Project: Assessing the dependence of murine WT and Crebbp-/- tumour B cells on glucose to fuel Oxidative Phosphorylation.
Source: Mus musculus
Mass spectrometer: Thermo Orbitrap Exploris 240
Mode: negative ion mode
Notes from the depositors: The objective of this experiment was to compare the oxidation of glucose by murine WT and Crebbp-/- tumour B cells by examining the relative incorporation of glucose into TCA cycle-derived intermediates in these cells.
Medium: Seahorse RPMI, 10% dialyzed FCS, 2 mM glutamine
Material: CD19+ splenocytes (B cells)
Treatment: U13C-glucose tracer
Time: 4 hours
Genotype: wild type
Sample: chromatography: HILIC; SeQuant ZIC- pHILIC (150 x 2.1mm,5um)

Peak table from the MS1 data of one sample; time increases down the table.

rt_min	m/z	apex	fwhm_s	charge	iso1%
5.97	79.957	9.0e4	25	-	-
5.97	137.987	3.3e4	40	-	-
5.98	253.086	4.0e4	36	-	-
6.00	286.014	3.4e4	18	-	-
6.01	151.061	3.9e4	10	-	-
6.01	156.078	3.7e4	8	-	-
6.01	236.005	3.7e4	61	-	-
6.03	194.940	4.0e4	79	-	-
6.03	610.212	3.5e4	119	-	-
6.03	292.016	3.2e4	58	-	-
6.04	165.019	3.0e5	100	1	11
6.04	154.947	2.4e5	75	-	-
6.04	174.955	8.3e4	74	-	-
6.04	288.021	6.7e4	8	-	-
6.06	114.056	3.9e5	10	-	-
6.06	325.144	8.9e4	8	-	-
6.06	90.971	7.5e4	54	-	-
6.06	399.124	6.3e4	93	-	-
6.06	443.150	3.2e4	47	-	-
6.07	357.094	3.4e4	100	-	-
6.09	167.054	7.5e4	212	-	-
6.11	412.074	4.2e4	21	-	-
6.15	174.828	3.2e4	8	-	-
6.17	224.013	3.4e5	7	-	-
6.17	226.010	8.5e4	7	-	-
6.17	435.101	6.9e4	7	-	-
6.17	264.005	4.9e4	6	-	-
6.17	316.880	4.1e4	7	-	-
6.17	437.098	3.5e4	4	-	-
6.17	519.145	3.2e4	77	-	-
6.18	172.830	8.3e4	14	-	-
6.18	171.832	7.8e4	6	-	-
6.18	179.035	3.7e4	68	-	-
6.18	527.967	3.4e4	5	-	-
6.18	227.057	3.1e4	15	-	-
6.20	170.833	1.7e5	13	-	-
6.20	523.996	4.2e4	8	-	-
6.20	173.829	3.5e4	13	-	-
6.20	92.022	3.4e4	70	-	-
6.21	173.009	1.4e5	16	-	-
6.21	282.098	3.2e4	114	-	-
6.23	191.020	3.8e5	135	-	-
6.23	542.007	5.6e4	8	-	-
6.23	446.019	4.9e4	15	-	-
6.23	172.832	4.0e4	6	-	-
6.23	174.829	3.8e4	9	-	-
6.23	189.040	3.7e4	35	-	-
6.23	189.004	3.6e4	6	-	-
6.23	293.997	3.3e4	15	-	-
6.24	310.130	1.6e5	24	1	17
6.24	268.901	1.3e5	10	-	-
6.24	243.087	1.1e5	48	-	-
6.24	273.101	1.0e5	12	-	-
6.24	311.114	8.6e4	16	-	-
6.24	228.009	6.7e4	13	-	-
6.24	422.159	6.3e4	13	-	-
6.24	216.088	5.2e4	14	-	-
6.24	175.061	3.7e4	100	-	-
6.24	201.040	3.5e4	58	-	-
6.24	240.088	3.4e4	137	-	-
6.24	257.103	3.4e4	19	-	-
6.24	217.108	3.4e4	17	-	-
6.24	206.031	3.1e4	25	-	-
6.26	208.986	2.6e5	18	-	-
6.26	226.013	1.3e5	15	-	-
6.26	294.993	1.3e5	13	-	-
6.26	233.924	1.1e5	12	-	-
6.26	168.836	1.1e5	15	-	-
6.26	165.058	1.1e5	19	-	-
6.26	328.169	9.8e4	11	-	-
6.26	133.051	9.5e4	34	-	-
6.26	726.192	8.4e4	15	1	28
6.26	171.832	7.9e4	7	-	-
6.26	132.954	7.6e4	9	-	-
6.26	329.124	6.6e4	18	-	-
6.26	270.898	6.5e4	9	-	-
6.26	181.062	5.7e4	12	-	-
6.26	244.119	5.5e4	80	-	-
6.26	208.928	5.0e4	10	-	-
6.26	366.016	4.9e4	13	-	-
6.26	135.895	4.5e4	13	-	-
6.26	460.145	4.2e4	15	-	-
6.26	388.877	4.2e4	6	-	-
6.26	296.114	3.2e4	119	-	-
6.26	316.140	3.1e4	15	-	-
6.28	197.808	5.1e5	5	-	-
6.28	134.895	4.3e5	19	-	-
6.28	195.811	4.1e5	4	-	-
6.28	199.805	2.7e5	4	-	-
6.28	130.957	1.8e5	11	-	-
6.28	364.889	1.6e5	12	-	-
6.28	668.233	1.6e5	17	1	29
6.28	308.057	1.2e5	70	-	-
6.28	164.035	5.5e4	92	-	-
6.28	329.153	4.5e4	13	-	-
6.28	312.145	4.4e4	20	-	-
6.28	164.840	4.4e4	8	-	-
6.28	326.125	4.3e4	19	-	-
6.28	242.176	4.0e4	8	-	-
6.28	203.056	3.6e4	94	-	-
6.28	179.056	3.1e4	10	-	-
6.29	287.912	2.8e5	11	1	10
6.29	212.928	1.9e5	11	-	-
6.29	135.030	1.9e5	10	1	17
6.29	139.043	1.6e5	9	-	-
6.29	575.059	1.5e5	14	-	-
6.29	229.072	1.1e5	12	-	-
6.29	335.902	1.0e5	13	-	-
6.29	290.906	8.1e4	12	-	-
6.29	234.921	7.7e4	11	-	-
6.29	419.933	6.6e4	14	-	-
6.29	259.921	6.4e4	19	-	-
6.29	423.927	5.8e4	12	-	-
6.29	189.077	5.7e4	18	-	-
6.29	310.902	4.7e4	80	-	-
6.29	786.147	4.6e4	13	-	-
6.29	531.077	4.3e4	16	-	-
6.29	275.098	3.8e4	10	-	-
6.29	650.139	3.5e4	8	-	-
6.29	327.109	3.3e4	11	-	-
6.31	457.145	5.5e5	18	1	18
6.31	515.104	3.6e5	14	1	16
6.31	363.971	2.3e5	14	-	-
6.31	573.062	1.5e5	13	-	-
6.31	257.925	1.1e5	22	-	-
6.31	366.886	6.4e4	11	-	-
6.31	379.909	6.1e4	13	-	-
6.31	633.018	5.5e4	15	-	-
6.31	577.056	5.2e4	13	-	-
6.31	150.887	4.8e4	16	-	-
6.31	347.138	4.6e4	14	-	-
6.31	389.889	4.4e4	10	-	-
6.31	260.918	4.2e4	12	-	-
6.31	631.021	3.7e4	10	-	-
6.31	330.165	3.3e4	10	-	-
6.31	134.047	3.2e4	58	-	-
6.31	239.004	3.0e4	7	-	-
6.32	276.932	6.0e5	24	-	-
6.32	361.974	2.2e5	15	-	-
6.32	390.886	1.6e5	12	-	-
6.32	308.010	1.1e5	15	-	-
6.32	365.968	1.0e5	13	-	-
6.32	440.872	1.0e5	15	1	39
6.32	334.913	9.5e4	13	-	-
6.32	434.892	8.3e4	13	-	-
6.32	316.902	8.1e4	12	-	-
6.32	421.930	8.0e4	13	-	-
6.32	519.097	7.0e4	13	-	-
6.32	278.928	6.6e4	12	-	-
6.32	355.919	4.8e4	22	-	-
6.32	436.889	3.8e4	12	-	-
6.32	190.036	3.6e4	14	-	-
6.32	569.042	3.5e4	7	-	-
6.32	126.056	3.2e4	224	-	-
6.34	329.923	6.0e5	15	-	-
6.34	311.912	5.4e5	15	-	-
6.34	336.898	3.8e5	13	1	26
6.34	188.093	1.3e5	15	-	-
6.34	392.882	7.5e4	12	-	-
6.34	94.030	3.2e4	14	-	-
6.35	174.947	2.0e5	12	-	-
6.35	406.902	1.8e5	11	1	24
6.35	96.922	1.7e5	23	-	-
6.35	275.935	1.3e5	24	-	-
6.35	356.915	8.8e4	21	-	-
6.35	178.054	8.2e4	29	-	-
6.35	207.072	7.3e4	13	-	-
6.35	319.990	6.7e4	14	-	-
6.35	433.896	5.2e4	12	-	-
6.35	396.865	4.9e4	14	-	-
6.35	449.113	4.9e4	7	-	-
6.35	357.915	3.8e4	19	-	-
6.35	377.948	3.6e4	13	-	-
6.37	258.921	3.8e5	24	-	-
6.37	205.075	2.0e5	15	-	-
6.37	439.876	6.3e4	12	-	-
6.37	198.061	5.6e4	27	-	-
6.37	247.057	5.5e4	25	-	-
6.37	391.885	5.3e4	13	-	-
6.37	435.892	5.0e4	8	-	-
6.37	110.899	4.2e4	21	-	-
6.37	302.928	4.1e4	19	-	-
6.37	254.024	3.7e4	7	-	-
6.37	415.913	3.5e4	11	-	-
6.38	180.067	2.5e5	8	-	-
6.38	132.946	1.9e5	20	-	-
6.38	277.931	1.0e5	18	-	-
6.38	236.928	8.0e4	21	-	-
6.38	321.987	5.6e4	17	-	-
6.38	152.884	5.5e4	15	-	-
6.38	379.945	4.9e4	12	-	-
6.38	358.912	4.6e4	11	-	-
6.38	357.954	4.5e4	14	-	-
6.38	233.935	4.2e4	21	-	-
6.38	414.876	4.0e4	17	-	-
6.38	216.043	3.2e4	5	-	-
6.40	380.905	1.0e5	14	-	-
6.40	197.068	9.9e4	22	-	-
6.40	78.959	9.8e4	20	-	-
6.40	138.033	6.0e4	18	-	-
6.40	302.018	4.3e4	7	-	-
6.41	156.043	2.1e5	9	-	-
6.41	226.929	2.0e5	7	-	-
6.41	224.040	1.4e5	8	-	-
6.41	215.033	1.1e5	15	-	-
6.41	158.040	7.2e4	8	-	-
6.41	200.932	5.3e4	15	-	-
6.41	223.044	4.5e4	6	-	-
6.41	217.030	3.7e4	9	-	-
6.41	134.866	3.3e4	22	-	-
6.41	174.009	3.1e4	9	-	-
6.43	247.061	5.4e5	26	1	16
6.43	111.020	1.6e5	8	-	-
6.43	130.889	1.0e5	18	-	-
6.43	128.892	1.0e5	19	-	-
6.43	108.902	6.3e4	22	-	-
6.43	221.053	5.1e4	12	-	-
6.43	242.961	3.8e4	19	-	-
6.45	252.942	3.9e5	19	-	-
6.45	292.069	2.6e5	7	-	-
6.45	234.931	1.7e5	20	-	-
6.45	146.867	6.2e4	17	-	-
6.45	391.026	3.9e4	6	-	-
6.45	288.877	3.5e4	13	-	-
6.45	243.062	3.2e4	5	-	-
6.45	174.964	3.1e4	14	-	-
6.46	784.150	5.8e4	19	-	-
6.46	171.832	4.8e4	7	-	-
6.46	837.006	4.8e4	8	-	-
6.46	200.951	3.9e4	18	-	-
6.46	278.938	3.3e4	16	-	-
6.48	89.970	9.4e4	13	-	-
6.48	253.942	6.8e4	20	-	-
6.48	497.659	3.5e4	7	-	-
6.49	106.041	1.1e5	7	-	-
6.49	165.021	7.4e4	19	-	-
6.49	198.072	4.0e4	9	-	-
6.49	354.061	3.7e4	15	-	-
6.49	785.668	3.6e4	9	-	-
6.51	193.979	1.6e5	14	-	-
6.51	196.074	1.0e5	12	-	-
6.51	838.672	6.0e4	7	-	-
6.51	840.003	6.0e4	7	-	-
6.51	199.954	5.9e4	21	-	-
6.51	329.483	5.7e4	9	-	-
6.51	123.949	4.9e4	12	-	-
6.51	355.984	4.6e4	7	-	-
6.51	246.051	4.5e4	10	-	-
6.51	356.983	4.3e4	9	-	-
6.51	155.044	4.1e4	119	-	-
6.51	146.082	4.0e4	10	-	-
6.52	142.973	2.6e5	14	-	-
6.52	70.946	2.5e5	13	-	-
6.52	140.976	2.4e5	13	-	-
6.52	72.943	2.4e5	14	-	-
6.52	195.976	2.3e5	13	-	-
6.52	87.973	1.4e5	14	-	-
6.52	197.973	1.1e5	13	-	-
6.52	144.970	1.1e5	14	-	-
6.52	838.007	9.8e4	7	-	-
6.52	127.015	9.6e4	21	-	-
6.52	836.009	9.3e4	6	-	-
6.52	695.333	7.4e4	9	-	-
6.52	498.991	6.7e4	8	-	-
6.52	783.006	6.1e4	8	1	50
6.52	330.481	5.7e4	10	-	-
6.52	74.940	4.8e4	12	-	-
6.52	301.983	4.8e4	12	-	-
6.52	498.325	4.6e4	7	-	-
6.52	348.888	4.5e4	14	-	-
6.52	354.986	4.1e4	7	-	-
6.52	248.979	3.9e4	12	-	-
6.52	357.981	3.7e4	8	-	-
6.54	198.954	5.7e5	19	-	-
6.54	162.982	1.6e5	19	-	-
6.54	197.958	1.5e5	19	-	-
6.54	131.035	1.1e5	25	-	-
6.54	695.999	1.1e5	7	-	-
6.54	694.667	7.0e4	10	-	-
6.54	836.675	5.4e4	7	-	-
6.54	839.338	5.2e4	5	-	-
6.54	328.484	5.0e4	8	-	-
6.54	303.980	4.7e4	9	-	-
6.54	462.989	4.6e4	8	-	-
6.54	90.019	4.5e4	24	-	-
6.54	835.343	4.5e4	7	-	-
6.54	783.672	3.6e4	7	3	84
6.54	515.992	3.2e4	10	-	-
6.54	100.971	3.2e4	15	-	-
6.54	331.480	3.1e4	10	-	-
6.55	112.986	2.9e5	15	-	-
6.55	254.939	1.8e5	19	-	-
6.55	251.945	1.2e5	17	-	-
6.55	346.891	1.1e5	19	-	-
6.55	133.052	9.9e4	13	-	-
6.55	694.002	8.3e4	6	-	-
6.55	696.664	7.0e4	7	-	-
6.55	837.341	6.9e4	9	-	-
6.55	693.335	6.7e4	8	-	-
6.55	697.330	6.3e4	8	-	-
6.55	145.051	6.2e4	25	-	-
6.55	216.965	5.8e4	16	-	-
6.55	499.656	5.6e4	8	-	-
6.55	184.109	5.0e4	25	-	-
6.55	286.880	4.5e4	10	-	-
6.55	640.998	4.0e4	4	-	-
6.55	170.046	3.6e4	185	-	-
6.57	117.019	3.3e5	20	-	-
6.57	112.999	2.3e5	16	-	-
6.57	213.077	1.2e5	18	-	-
6.57	116.035	1.1e5	28	-	-
6.57	102.020	1.1e5	14	-	-
6.57	125.946	5.7e4	11	-	-
6.57	118.993	5.6e4	23	-	-
6.57	112.015	3.7e4	46	-	-
6.57	235.931	3.0e4	17	-	-
6.59	87.009	5.0e5	60	-	-
6.59	88.004	3.4e5	20	-	-
6.59	211.001	2.8e5	6	-	-
6.59	216.018	1.6e5	6	-	-
6.59	144.870	6.3e4	18	-	-
6.59	72.993	6.1e4	26	-	-
6.59	439.876	4.7e4	5	-	-
6.59	132.886	4.2e4	19	-	-
6.59	396.865	3.9e4	5	-	-
6.60	197.808	3.0e5	8	-	-
6.60	183.082	2.5e5	12	-	-
6.60	195.811	2.3e5	8	-	-
6.60	115.040	1.8e5	149	-	-
6.60	136.892	1.5e5	8	-	-
6.60	199.805	1.4e5	8	-	-
6.60	406.902	1.3e5	5	-	-
6.60	119.035	1.1e5	36	-	-
6.60	440.872	1.1e5	4	-	-
6.60	164.039	1.0e5	5	-	-
6.60	335.902	9.5e4	6	-	-
6.60	160.842	8.0e4	17	-	-
6.60	162.839	7.7e4	3	-	-
6.60	134.943	7.1e4	19	-	-
6.60	392.883	6.9e4	6	-	-
6.60	239.004	4.8e4	6	-	-
6.60	355.957	4.8e4	5	-	-
6.60	321.987	4.6e4	6	-	-
6.60	379.945	4.6e4	4	-	-
6.60	174.077	4.1e4	27	-	-
6.60	151.040	3.1e4	53	-	-
6.62	457.145	4.6e5	8	-	-
6.62	336.898	3.5e5	6	1	21
6.62	135.030	3.4e5	8	-	-
6.62	287.912	3.2e5	8	-	-
6.62	515.104	3.1e5	7	1	24
6.62	363.971	2.1e5	6	-	-
6.62	361.974	1.9e5	6	-	-
6.62	226.012	1.5e5	5	-	-
6.62	378.134	1.4e5	7	-	-
6.62	575.059	1.3e5	6	-	-
6.62	573.062	1.2e5	6	-	-
6.62	390.885	1.2e5	5	-	-
6.62	328.169	9.3e4	7	-	-
6.62	421.930	9.3e4	6	-	-
6.62	293.176	9.2e4	27	-	-
6.62	234.921	8.2e4	6	-	-
6.62	105.019	7.5e4	13	-	-
6.62	365.968	7.5e4	6	-	-
6.62	419.933	7.0e4	6	-	-
6.62	173.082	6.5e4	47	-	-
6.62	519.097	6.3e4	5	-	-
6.62	181.029	5.9e4	8	-	-
6.62	423.927	5.6e4	5	-	-
6.62	305.019	5.5e4	6	-	-
6.62	577.056	4.8e4	4	-	-
6.62	204.051	4.7e4	25	-	-
6.62	633.018	4.6e4	6	-	-
6.62	152.884	4.1e4	6	-	-
6.62	137.036	3.5e4	56	-	-
6.62	275.098	3.5e4	5	-	-
6.62	282.135	3.5e4	6	-	-
6.62	169.087	3.1e4	117	-	-
6.63	232.925	6.1e5	9	-	-
6.63	417.180	5.8e5	7	1	22
6.63	167.021	2.5e5	6	-	-
6.63	459.142	2.0e5	8	1	15
6.63	212.928	1.6e5	7	-	-
6.63	130.957	1.4e5	6	-	-
6.63	668.233	1.2e5	7	1	29
6.63	364.889	1.2e5	9	-	-
6.63	243.087	1.1e5	8	-	-
6.63	289.909	1.1e5	8	-	-
6.63	242.103	1.1e5	9	-	-
6.63	273.101	1.0e5	6	-	-
6.63	165.058	1.0e5	11	-	-
6.63	227.092	1.0e5	51	-	-
6.63	233.924	9.9e4	9	-	-
6.63	201.077	9.5e4	100	-	-
6.63	294.993	8.5e4	6	-	-
6.63	366.886	8.1e4	6	-	-
6.63	270.898	7.6e4	7	-	-
6.63	132.954	7.4e4	6	-	-
6.63	133.051	6.8e4	46	-	-
6.63	290.906	6.7e4	8	-	-
